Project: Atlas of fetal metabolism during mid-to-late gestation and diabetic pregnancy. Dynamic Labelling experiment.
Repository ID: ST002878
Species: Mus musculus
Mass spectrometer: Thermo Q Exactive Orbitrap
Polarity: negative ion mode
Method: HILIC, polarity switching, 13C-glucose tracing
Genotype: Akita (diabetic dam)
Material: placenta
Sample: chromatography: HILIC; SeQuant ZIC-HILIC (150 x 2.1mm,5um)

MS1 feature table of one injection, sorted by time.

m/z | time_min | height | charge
306.9202 | 23.14 | 5.6e4 | -
108.0202 | 23.14 | 4.0e4 | -
166.0454 | 23.14 | 2.9e4 | -
163.0384 | 23.14 | 1.6e4 | -
275.0892 | 23.20 | 2.6e4 | -
160.9632 | 23.20 | 1.5e4 | -
163.1112 | 23.25 | 9.9e4 | -
183.0800 | 23.25 | 2.7e4 | -
386.8788 | 23.25 | 1.7e4 | -
136.9898 | 23.25 | 1.4e4 | -
131.9663 | 23.25 | 1.0e4 | -
91.6373 | 23.25 | 1.0e4 | -
838.0522 | 23.31 | 1.4e4 | -
185.9698 | 23.37 | 1.2e4 | -
292.9072 | 23.37 | 1.1e4 | -
193.0490 | 23.37 | 9.7e3 | -
162.9514 | 23.43 | 2.4e4 | -
743.2537 | 23.43 | 1.4e4 | -
173.0442 | 23.43 | 1.3e4 | -
860.0426 | 23.43 | 1.0e4 | -
140.9827 | 23.43 | 9.8e3 | -
113.0228 | 23.43 | 9.2e3 | -
100.9875 | 23.43 | 8.2e3 | -
187.0598 | 23.48 | 1.7e4 | -
166.0164 | 23.48 | 1.4e4 | -
241.1433 | 23.48 | 9.2e3 | -
735.8652 | 23.54 | 1.3e4 | -
792.7382 | 23.54 | 1.2e4 | -
137.0227 | 23.54 | 7.9e3 | -
120.9948 | 23.60 | 5.8e4 | -
152.0370 | 23.60 | 4.0e4 | -
754.0780 | 23.60 | 1.3e4 | -
215.0911 | 23.60 | 1.1e4 | -
683.4363 | 23.60 | 1.1e4 | -
243.0861 | 23.60 | 9.8e3 | -
180.0320 | 23.66 | 7.2e4 | -
133.9901 | 23.66 | 1.1e4 | -
403.0280 | 23.77 | 2.1e4 | -
156.9535 | 23.77 | 1.1e4 | -
100.0024 | 23.77 | 8.2e3 | -
183.0234 | 23.77 | 7.7e3 | -
94.9821 | 23.89 | 1.5e4 | -
116.9193 | 23.89 | 9.3e3 | -
122.0231 | 23.89 | 8.6e3 | -
405.0283 | 23.95 | 1.4e4 | -
141.9360 | 23.95 | 9.6e3 | -
135.0660 | 23.95 | 9.6e3 | -
325.1547 | 23.95 | 8.2e3 | -
355.8711 | 24.01 | 1.5e4 | -
337.3292 | 24.01 | 8.7e3 | -
138.9423 | 24.01 | 8.2e3 | -
286.8892 | 24.01 | 7.2e3 | -
133.0503 | 24.06 | 1.9e4 | -
330.1696 | 24.06 | 1.3e4 | -
210.1121 | 24.06 | 1.0e4 | -
115.0497 | 24.06 | 8.5e3 | -
298.1549 | 24.12 | 1.0e4 | -
111.0547 | 24.12 | 1.0e4 | -
225.0754 | 24.12 | 8.5e3 | -
154.0606 | 24.12 | 8.2e3 | -
285.2696 | 24.12 | 8.1e3 | -
282.2507 | 24.18 | 1.4e4 | -
187.1324 | 24.18 | 9.6e3 | -
792.7373 | 24.18 | 9.2e3 | -
105.0541 | 24.18 | 8.8e3 | -
224.0914 | 24.23 | 1.1e4 | -
156.1013 | 24.23 | 9.0e3 | -
147.0659 | 24.29 | 1.6e4 | -
108.0551 | 24.29 | 1.3e4 | -
241.0707 | 24.29 | 1.1e4 | -
137.0228 | 24.29 | 9.6e3 | -
146.0344 | 24.29 | 8.4e3 | -
124.0057 | 24.40 | 1.7e4 | -
146.0707 | 24.40 | 1.0e4 | -
181.0855 | 24.40 | 9.8e3 | -
100.0024 | 24.40 | 9.3e3 | -
253.1433 | 24.40 | 8.6e3 | -
248.9720 | 24.52 | 1.2e4 | -
142.9223 | 24.52 | 9.7e3 | -
341.1775 | 24.52 | 9.6e3 | -
138.0656 | 24.58 | 9.9e3 | -
108.0439 | 24.58 | 7.7e3 | -
878.2046 | 24.64 | 9.4e3 | -
221.1168 | 24.64 | 9.2e3 | -
71.0123 | 24.64 | 8.4e3 | -
122.0312 | 24.64 | 8.1e3 | -
96.9911 | 24.64 | 7.7e3 | -
567.7985 | 24.64 | 7.1e3 | -
548.8257 | 24.69 | 9.2e3 | -
185.9630 | 24.69 | 9.1e3 | -
163.0384 | 24.69 | 9.0e3 | -
79.8632 | 24.69 | 8.3e3 | -
337.3290 | 24.69 | 8.2e3 | -
139.0748 | 24.69 | 7.9e3 | -
246.8967 | 24.76 | 1.0e4 | -
340.2016 | 24.81 | 1.0e4 | -
145.0853 | 24.81 | 1.0e4 | -
403.1829 | 24.81 | 8.3e3 | -
228.9422 | 24.87 | 2.5e4 | -
94.9822 | 24.87 | 1.6e4 | -
227.0911 | 24.87 | 1.2e4 | -
127.0384 | 24.87 | 1.1e4 | -
172.1408 | 24.93 | 1.1e4 | -
266.1501 | 24.93 | 1.0e4 | -
149.0591 | 24.98 | 1.1e4 | -
109.0279 | 24.98 | 9.1e3 | -
132.9277 | 24.98 | 7.8e3 | -
295.4039 | 25.04 | 9.5e3 | -
173.1167 | 25.10 | 1.2e4 | -
334.9157 | 25.10 | 1.1e4 | -
327.1788 | 25.10 | 9.3e3 | -
223.1326 | 25.10 | 8.9e3 | -
236.1233 | 25.10 | 8.8e3 | -
931.1873 | 25.16 | 1.0e4 | -
466.9658 | 25.16 | 1.0e4 | -
228.9416 | 25.22 | 2.4e4 | -
628.7677 | 25.22 | 1.1e4 | -
257.2383 | 25.22 | 9.8e3 | -
293.8975 | 25.22 | 9.1e3 | -
155.0333 | 25.27 | 1.1e4 | -
108.0201 | 25.33 | 1.4e4 | -
205.0054 | 25.33 | 8.4e3 | -
381.0251 | 25.39 | 1.2e4 | -
228.9414 | 25.45 | 2.6e4 | -
188.9464 | 25.45 | 1.8e4 | -
898.7007 | 25.45 | 9.7e3 | -
654.7868 | 25.51 | 1.1e4 | -
315.0534 | 25.51 | 8.2e3 | -
123.9004 | 25.57 | 1.2e4 | -
211.1326 | 25.57 | 1.1e4 | -
264.1592 | 25.57 | 1.1e4 | -
498.8509 | 25.57 | 1.1e4 | -
103.0384 | 25.57 | 9.6e3 | -
221.1168 | 25.57 | 9.4e3 | -
183.1010 | 25.62 | 1.5e4 | -
122.9622 | 25.62 | 1.4e4 | -
142.9222 | 25.62 | 1.2e4 | -
400.8935 | 25.62 | 1.2e4 | -
193.0491 | 25.62 | 9.3e3 | -
162.9513 | 25.68 | 2.6e4 | -
223.1074 | 25.68 | 1.1e4 | -
97.0392 | 25.68 | 9.8e3 | -
975.1777 | 25.68 | 8.2e3 | -
587.7947 | 25.74 | 1.3e4 | -
166.0469 | 25.74 | 1.2e4 | -
789.7343 | 25.80 | 1.0e4 | -
966.0066 | 25.80 | 8.8e3 | -
746.7421 | 25.86 | 1.1e4 | -
100.9244 | 25.86 | 1.1e4 | -
720.7630 | 25.86 | 9.9e3 | -
188.9286 | 25.97 | 2.1e4 | -
799.7229 | 25.97 | 1.3e4 | -
334.9157 | 25.97 | 1.2e4 | -
98.9504 | 25.97 | 1.1e4 | -
845.7199 | 26.03 | 1.5e4 | -
118.0074 | 26.03 | 9.7e3 | -
116.9192 | 26.03 | 9.7e3 | -
129.9986 | 26.03 | 9.1e3 | -
404.8706 | 26.03 | 7.8e3 | -
88.0389 | 26.09 | 1.0e4 | -
224.0914 | 26.09 | 9.0e3 | -
194.9041 | 26.09 | 8.9e3 | -
334.8779 | 26.15 | 1.2e4 | -
898.7018 | 26.15 | 1.1e4 | -
248.9721 | 26.15 | 9.6e3 | -
886.2574 | 26.15 | 9.1e3 | -
228.9416 | 26.20 | 2.9e4 | -
305.9183 | 26.20 | 1.3e4 | -
833.2752 | 26.20 | 9.8e3 | -
922.1962 | 26.26 | 1.4e4 | -
313.1632 | 26.26 | 9.3e3 | -
135.0798 | 26.26 | 9.3e3 | -
739.7559 | 26.32 | 1.4e4 | -
92.0239 | 26.32 | 1.0e4 | -
100.9806 | 26.37 | 1.1e4 | -
188.9465 | 26.43 | 2.1e4 | -
944.0163 | 26.43 | 1.9e4 | -
895.6973 | 26.43 | 1.2e4 | -
498.8515 | 26.43 | 1.0e4 | -
468.8530 | 26.43 | 9.4e3 | -
185.9630 | 26.49 | 1.1e4 | -
70.3110 | 26.49 | 8.4e3 | -
402.8820 | 26.49 | 8.3e3 | -
162.9513 | 26.54 | 3.1e4 | -
129.0177 | 26.54 | 1.2e4 | -
270.9275 | 26.54 | 1.1e4 | -
228.9212 | 26.60 | 3.4e4 | -
905.6871 | 26.60 | 1.1e4 | -
205.0055 | 26.60 | 1.0e4 | -
946.6609 | 26.60 | 9.0e3 | -
103.0384 | 26.60 | 8.9e3 | -
852.7069 | 26.66 | 1.7e4 | -
746.7419 | 26.66 | 1.2e4 | -
653.7894 | 26.66 | 9.7e3 | -
417.8600 | 26.72 | 1.3e4 | -
838.3870 | 26.72 | 1.2e4 | -
173.0442 | 26.72 | 1.2e4 | -
951.1829 | 26.77 | 1.2e4 | -
88.0388 | 26.77 | 1.1e4 | -
235.1324 | 26.77 | 9.8e3 | -
152.0370 | 26.77 | 9.6e3 | -
334.9154 | 26.83 | 1.4e4 | -
400.8935 | 26.83 | 1.3e4 | -
825.0558 | 26.83 | 1.1e4 | -
955.1800 | 26.83 | 1.1e4 | -
227.0911 | 26.89 | 1.1e4 | -
210.1120 | 26.89 | 1.0e4 | -
735.8648 | 26.89 | 9.7e3 | -
255.9415 | 26.94 | 1.6e4 | -
156.9535 | 26.94 | 9.2e3 | -
277.1432 | 26.94 | 7.1e3 | -
145.0853 | 27.00 | 9.8e3 | -
96.9911 | 27.00 | 9.7e3 | -
149.0591 | 27.00 | 9.1e3 | -
637.2900 | 27.00 | 8.3e3 | -
295.4040 | 27.06 | 1.3e4 | -
223.1074 | 27.12 | 8.5e3 | -
813.2794 | 27.17 | 1.2e4 | -
466.9658 | 27.17 | 1.1e4 | -
153.0905 | 27.17 | 9.8e3 | -
359.8691 | 27.17 | 8.5e3 | -
404.8702 | 27.23 | 1.1e4 | -
914.6911 | 27.23 | 9.9e3 | -
801.8371 | 27.29 | 1.0e4 | -
206.9587 | 27.29 | 9.1e3 | -
351.8883 | 27.40 | 1.1e4 | -
100.9244 | 27.40 | 9.6e3 | -
860.3769 | 27.46 | 1.2e4 | -
158.9870 | 27.46 | 1.0e4 | -
103.0385 | 27.51 | 9.7e3 | -
295.4039 | 27.51 | 9.3e3 | -
234.1567 | 27.57 | 9.6e3 | -
417.8600 | 27.63 | 9.1e3 | -
